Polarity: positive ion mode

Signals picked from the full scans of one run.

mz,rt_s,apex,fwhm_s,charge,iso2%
153.959,612,1.6e1,9,-,-
155.968,612,1.0e1,17,-,-
288.251,612,9.9e0,7,-,-
178.992,613,1.9e1,10,-,-
215.887,613,9.1e0,15,-,-
184.926,614,2.4e1,6,-,-
391.791,614,5.1e0,9,-,-
153.128,615,2.4e1,11,-,-
106.517,615,5.1e0,14,-,-
272.877,616,1.4e1,8,-,-
161.969,616,1.1e1,5,-,-
109.101,616,9.1e0,8,-,-
298.083,616,8.1e0,9,-,-
183.969,616,8.1e0,12,-,-
102.507,617,1.9e1,22,-,-
121.101,617,1.7e1,15,-,-
111.119,617,1.2e1,10,-,-
417.181,617,9.4e0,8,-,-
109.514,618,1.0e1,23,-,-
121.958,618,4.4e0,9,-,-
147.945,619,1.7e1,7,-,-
306.889,619,1.6e1,8,-,-
110.960,619,9.1e0,5,-,-
119.958,620,2.2e1,7,-,-
248.868,620,7.1e0,8,-,-
195.997,621,6.1e0,7,-,-
111.520,622,1.8e1,8,-,-
112.518,622,1.0e1,8,-,-
149.024,623,9.1e0,19,-,-
101.243,623,5.1e0,10,-,-
376.306,624,2.0e1,7,-,-
189.927,624,1.3e1,13,-,-
201.009,624,7.1e0,7,-,-
101.874,624,6.1e0,9,-,-
171.994,624,4.1e0,11,-,-
128.951,625,2.1e1,6,-,-
178.991,625,1.6e1,9,-,-
239.887,625,1.6e1,6,-,-
100.922,625,8.2e0,11,-,-
391.288,626,1.7e1,7,-,-
149.987,626,9.1e0,14,-,-
272.883,626,8.1e0,12,-,-
153.130,626,7.2e0,6,-,-
381.258,626,7.1e0,9,-,-
149.938,627,1.9e1,8,-,-
184.924,628,2.0e1,16,-,-
147.954,628,1.6e1,10,-,-
223.066,628,1.1e1,13,-,-
213.886,628,9.1e0,15,-,-
179.071,628,8.1e0,11,-,-
146.957,628,8.1e0,21,-,-
114.078,628,7.1e0,11,-,-
100.840,628,4.5e0,9,-,-
142.990,629,2.7e1,27,-,-
260.885,629,1.9e1,9,-,-
130.967,631,2.4e1,22,-,-
246.874,631,9.2e0,12,-,-
285.914,631,7.5e0,7,-,-
183.925,632,1.6e1,48,-,-
144.961,632,1.0e1,5,-,-
106.908,632,1.0e1,15,-,-
100.102,632,8.6e0,7,-,-
127.962,632,7.1e0,8,-,-
250.867,633,1.6e1,12,-,-
118.961,635,1.2e1,9,-,-
242.881,636,1.6e1,13,-,-
100.354,636,1.4e1,6,-,-
144.985,636,1.4e1,10,-,-
178.988,637,2.0e1,10,-,-
284.909,637,1.6e1,12,-,-
265.870,637,1.5e1,10,-,-
100.078,637,9.1e0,5,-,-
128.032,637,8.1e0,9,-,-
286.903,638,1.0e1,14,-,-
247.881,638,8.1e0,12,-,-
106.906,638,7.1e0,11,-,-
391.281,639,1.4e1,15,-,-
202.425,639,5.1e0,10,-,-
101.072,640,2.1e1,7,-,-
111.970,640,1.5e1,15,-,-
100.238,640,1.0e1,8,-,-
131.974,640,8.1e0,7,-,-
293.881,641,1.5e1,13,-,-
186.922,642,1.2e1,6,-,-
102.950,642,8.5e0,6,-,-
102.965,642,5.1e0,7,-,-
306.893,643,1.6e1,19,-,-
223.987,643,1.4e1,6,-,-
113.014,644,1.9e1,8,-,-
171.988,644,3.0e0,10,-,-
178.992,645,1.6e1,10,-,-
244.886,645,1.6e1,10,-,-
100.753,645,5.1e0,7,-,-
108.962,646,2.0e1,30,-,-
297.086,646,1.9e1,9,-,-
158.004,646,1.4e1,3,-,-
103.960,646,1.1e1,12,-,-
118.962,646,1.1e1,7,-,-
100.154,646,8.1e0,11,-,-
100.901,646,4.9e0,8,-,-
256.908,647,1.0e1,9,-,-
109.968,649,1.2e1,10,-,-
302.861,649,7.1e0,11,-,-
116.952,649,6.1e0,8,-,-
101.070,650,2.3e1,44,-,-
184.922,650,1.5e1,11,-,-
100.401,650,7.6e0,12,-,-
247.873,650,7.1e0,12,-,-
361.778,651,7.1e0,9,-,-
246.876,651,7.1e0,5,-,-
125.965,652,2.6e1,24,-,-
153.131,653,1.8e1,9,-,-
100.228,653,1.0e1,7,-,-
102.011,654,8.3e0,7,-,-
223.986,655,1.1e1,13,-,-
188.977,655,7.7e0,10,-,-
100.930,655,7.5e0,6,-,-
100.958,656,2.5e1,30,-,-
114.970,656,2.4e1,8,-,-
101.095,656,1.1e1,9,-,-
128.955,657,2.1e1,11,-,-
154.999,657,1.6e1,7,-,-
103.965,657,1.5e1,12,-,-
247.878,657,1.0e1,11,-,-
257.853,657,9.1e0,6,-,-
149.020,657,8.1e0,9,-,-
109.512,657,7.7e0,36,-,-
133.934,657,7.4e0,7,-,-
391.278,658,1.8e1,7,-,-
178.992,658,1.5e1,8,-,-
158.003,658,1.2e1,17,-,-
100.141,658,9.1e0,8,-,-
128.951,659,2.0e1,14,-,-
155.964,660,7.1e0,12,-,-
159.963,661,1.6e1,6,-,-
201.005,661,8.1e0,8,-,-
174.959,661,6.1e0,7,-,-
284.910,662,1.7e1,20,-,-
391.288,662,1.5e1,17,-,-
181.922,662,1.2e1,8,-,-
482.816,662,7.1e0,9,-,-
248.860,663,7.1e0,7,-,-
199.177,663,4.1e0,7,-,-
911.451,663,4.1e0,9,-,-
258.890,664,1.6e1,10,-,-
109.971,664,1.4e1,17,-,-
178.986,664,1.1e1,12,-,-
354.275,664,8.1e0,13,-,-
357.769,664,5.1e0,9,-,-
255.858,664,5.1e0,8,-,-
278.911,664,4.1e0,12,-,-
101.392,665,7.1e0,9,-,-
263.898,665,6.1e0,9,-,-
101.665,665,5.1e0,8,-,-
102.215,665,4.1e0,7,-,-
130.965,666,1.9e1,16,-,-
252.857,666,1.3e1,13,-,-
100.191,666,8.1e0,5,-,-
441.737,666,5.1e0,8,-,-
101.072,667,2.5e1,11,-,-
213.885,667,8.1e0,8,-,-
100.690,667,7.1e0,10,-,-
179.062,668,7.1e0,7,-,-
185.989,669,1.4e1,6,-,-
128.034,669,1.1e1,16,-,-
102.968,669,7.1e0,9,-,-
133.929,669,6.4e0,9,-,-
184.922,670,2.5e1,12,-,-
313.903,670,1.7e1,14,-,-
178.993,670,1.6e1,9,-,-
118.961,670,1.2e1,27,-,-
100.239,670,7.1e0,7,-,-
752.495,670,3.0e0,6,-,-
260.885,671,1.2e1,16,-,-
103.961,671,1.0e1,15,-,-
239.893,671,7.1e0,8,-,-
119.959,672,1.8e1,14,-,-
153.965,672,1.7e1,10,-,-
281.046,672,1.4e1,9,-,-
215.890,672,1.4e1,6,-,-
111.965,672,1.1e1,10,-,-
100.088,672,1.0e1,6,-,-
181.926,675,2.2e1,67,-,-
108.959,675,1.7e1,9,-,-
159.964,676,1.5e1,18,-,-
281.054,676,1.5e1,8,-,-
100.155,676,1.4e1,11,-,-
183.927,676,1.1e1,6,-,-
102.009,677,9.1e0,24,-,-
156.961,677,6.1e0,6,-,-
135.972,678,1.6e1,8,-,-
297.083,678,1.4e1,11,-,-
149.933,679,2.0e1,13,-,-
102.006,679,1.6e1,9,-,-
156.992,679,1.2e1,11,-,-
102.089,679,8.9e0,7,-,-
101.543,679,5.1e0,7,-,-
124.957,680,1.4e1,11,-,-
111.973,680,1.3e1,15,-,-
100.891,680,4.1e0,11,-,-
110.017,683,1.5e1,18,-,-
108.904,683,1.0e1,17,-,-
102.085,683,9.1e0,12,-,-
101.345,683,6.4e0,8,-,-
100.961,684,1.7e1,7,-,-
149.024,684,1.4e1,12,-,-
298.082,684,8.1e0,10,-,-
106.910,684,6.1e0,8,-,-
239.888,685,1.9e1,4,-,-
185.987,685,1.6e1,11,-,-
252.857,685,1.6e1,17,-,-
184.923,685,1.6e1,9,-,-
215.884,685,1.1e1,10,-,-
112.957,686,1.7e1,9,-,-
284.906,686,1.5e1,9,-,-
130.968,686,1.4e1,10,-,-
112.516,687,2.4e1,17,-,-
297.081,687,1.5e1,16,-,-
272.887,687,1.4e1,6,-,-
128.952,688,1.8e1,19,-,-
161.967,688,7.9e0,8,-,-
371.309,688,5.1e0,9,-,-
171.148,689,7.1e0,7,-,-
113.015,690,2.2e1,16,-,-
119.957,690,1.8e1,6,-,-
293.882,690,1.0e1,9,-,-
100.384,690,8.1e0,7,-,-
440.354,690,7.1e0,11,-,-
100.740,690,5.2e0,10,-,-
135.969,691,2.1e1,11,-,-
184.925,691,1.6e1,7,-,-
111.967,691,9.1e0,13,-,-
236.941,691,6.1e0,11,-,-
102.145,691,6.1e0,8,-,-
149.935,692,2.0e1,10,-,-
308.880,692,7.1e0,7,-,-
102.091,692,5.1e0,6,-,-
246.872,693,1.2e1,10,-,-
244.882,694,1.3e1,12,-,-
112.962,695,2.2e1,26,-,-
187.929,695,2.0e1,8,-,-
244.886,695,1.7e1,16,-,-
174.956,695,8.7e0,21,-,-
185.926,696,2.1e1,40,-,-
293.876,696,1.5e1,14,-,-
136.967,696,5.1e0,8,-,-
187.925,697,2.5e1,9,-,-
281.048,697,1.2e1,12,-,-
179.068,697,1.0e1,12,-,-
131.974,697,7.1e0,5,-,-
306.889,698,1.3e1,5,-,-
161.969,698,9.9e0,13,-,-
102.087,698,9.1e0,7,-,-
100.653,698,7.1e0,10,-,-
106.908,698,7.1e0,9,-,-
155.965,698,6.1e0,8,-,-
250.865,699,1.5e1,13,-,-
204.136,699,1.3e1,8,-,-
101.395,699,7.8e0,7,-,-
248.866,699,7.1e0,8,-,-
121.959,699,5.1e0,12,-,-
284.908,700,1.9e1,20,-,-
109.972,700,1.0e1,10,-,-
223.987,701,1.4e1,20,-,-
114.962,702,2.1e1,9,-,-
146.957,702,9.1e0,9,-,-
184.929,703,1.4e1,7,-,-
149.023,703,1.1e1,14,-,-
125.962,704,2.6e1,12,-,-
108.963,704,1.4e1,16,-,-
185.984,704,1.4e1,14,-,-
189.923,704,1.2e1,11,-,-
295.882,704,1.1e1,7,-,-
118.960,704,1.1e1,7,-,-
108.515,705,2.1e1,48,-,-
113.013,705,1.3e1,9,-,-
110.014,705,9.1e0,10,-,-
285.912,705,9.1e0,12,-,-
119.959,706,1.3e1,21,-,-
170.094,706,5.1e0,8,-,-
306.887,707,1.1e1,6,-,-
100.565,707,6.1e0,7,-,-
100.413,708,1.2e1,10,-,-
142.990,709,2.6e1,11,-,-
184.924,709,1.4e1,33,-,-
279.159,709,5.1e0,13,-,-
128.954,710,1.8e1,24,-,-
265.870,710,1.4e1,11,-,-
187.924,711,2.1e1,13,-,-
142.964,711,1.1e1,8,-,-
246.877,711,9.5e0,9,-,-
165.982,712,4.5e0,9,-,-
114.968,713,2.3e1,9,-,-
125.966,713,2.0e1,14,-,-
102.509,714,1.7e1,6,-,-
155.002,714,1.3e1,15,-,-
158.006,714,9.3e0,10,-,-
100.159,714,9.1e0,7,-,-
391.283,715,1.7e1,11,-,-
159.964,715,1.4e1,7,-,-
178.994,715,1.3e1,6,-,-
306.881,715,7.8e0,4,-,-
616.451,716,2.3e1,5,-,-
102.009,716,7.7e0,12,-,-
363.800,716,7.1e0,9,-,-
252.857,717,1.4e1,13,-,-
126.969,717,1.0e1,11,-,-
108.909,717,6.1e0,9,-,-
102.507,718,2.0e1,9,-,-
250.862,718,2.0e1,6,-,-
181.926,718,1.8e1,17,-,-
242.886,719,1.2e1,14,-,-
100.456,719,1.1e1,6,-,-
114.964,720,2.1e1,11,-,-
116.971,720,1.2e1,8,-,-
102.093,720,1.2e1,10,-,-
436.344,720,6.1e0,6,-,-
272.882,721,1.2e1,14,-,-
149.019,721,9.7e0,8,-,-
240.891,721,4.1e0,8,-,-
267.893,722,1.3e1,13,-,-
242.886,722,1.2e1,14,-,-
185.921,723,1.8e1,12,-,-
542.420,723,1.5e1,8,-,-
185.988,723,1.4e1,10,-,-
498.394,723,1.3e1,11,-,-
113.016,724,2.4e1,6,-,-
410.339,724,2.2e1,5,-,-
423.325,724,1.5e1,9,-,-
250.867,724,1.4e1,8,-,-
153.126,724,1.0e1,14,-,-
454.366,725,2.5e1,6,-,-
171.149,725,1.4e1,20,-,-
128.031,725,9.1e0,22,-,-
335.277,726,1.7e1,9,-,-
247.882,726,7.1e0,8,-,-
391.812,727,8.1e0,8,-,-
213.897,727,7.1e0,7,-,-
144.966,728,1.8e1,16,-,-
454.374,728,1.1e1,13,-,-
102.097,728,8.7e0,6,-,-
100.162,730,1.2e1,16,-,-
100.917,730,7.8e0,19,-,-
128.955,732,2.0e1,10,-,-
103.960,732,1.2e1,10,-,-
100.326,732,1.1e1,8,-,-
286.900,732,8.7e0,6,-,-
174.953,732,6.1e0,7,-,-
142.988,733,2.6e1,20,-,-
170.099,733,9.1e0,19,-,-
149.931,734,1.6e1,8,-,-
440.360,734,1.5e1,10,-,-
149.025,734,1.3e1,5,-,-
444.336,735,1.1e1,5,-,-
256.919,735,1.1e1,10,-,-
111.519,736,2.6e1,19,-,-
384.303,736,2.1e1,6,-,-
153.961,736,1.7e1,54,-,-
389.804,736,7.1e0,10,-,-
184.921,738,1.5e1,18,-,-
185.920,738,1.4e1,9,-,-
185.985,738,1.3e1,9,-,-
291.888,739,2.4e1,5,-,-
125.968,739,1.5e1,8,-,-
542.437,739,9.1e0,7,-,-
142.962,741,1.1e1,11,-,-
108.959,741,1.1e1,16,-,-
156.990,741,1.0e1,6,-,-
102.093,741,8.1e0,8,-,-
124.963,742,1.2e1,17,-,-
267.894,742,1.0e1,4,-,-
149.023,742,9.1e0,10,-,-
102.128,742,6.4e0,17,-,-
109.512,742,6.1e0,6,-,-
112.967,743,2.0e1,4,-,-
118.960,743,1.0e1,18,-,-
106.909,743,8.1e0,9,-,-
126.966,744,1.0e1,13,-,-
144.984,744,9.8e0,6,-,-
130.968,744,8.7e0,15,-,-
154.999,744,8.1e0,6,-,-
100.360,745,9.3e0,13,-,-
154.968,746,2.6e1,43,-,-
244.883,746,1.9e1,12,-,-
282.221,746,8.1e0,10,-,-
110.017,746,8.1e0,10,-,-
187.926,747,2.2e1,14,-,-
284.908,747,1.9e1,23,-,-
184.926,747,1.8e1,16,-,-
110.973,747,8.1e0,18,-,-
149.935,748,2.2e1,12,-,-
100.375,748,8.1e0,6,-,-
102.008,749,1.2e1,15,-,-
111.968,749,9.1e0,5,-,-
366.321,750,1.2e1,11,-,-
153.122,750,1.1e1,10,-,-
165.981,750,1.1e1,8,-,-
114.071,750,8.1e0,8,-,-
213.888,750,7.1e0,15,-,-
102.091,750,7.1e0,7,-,-
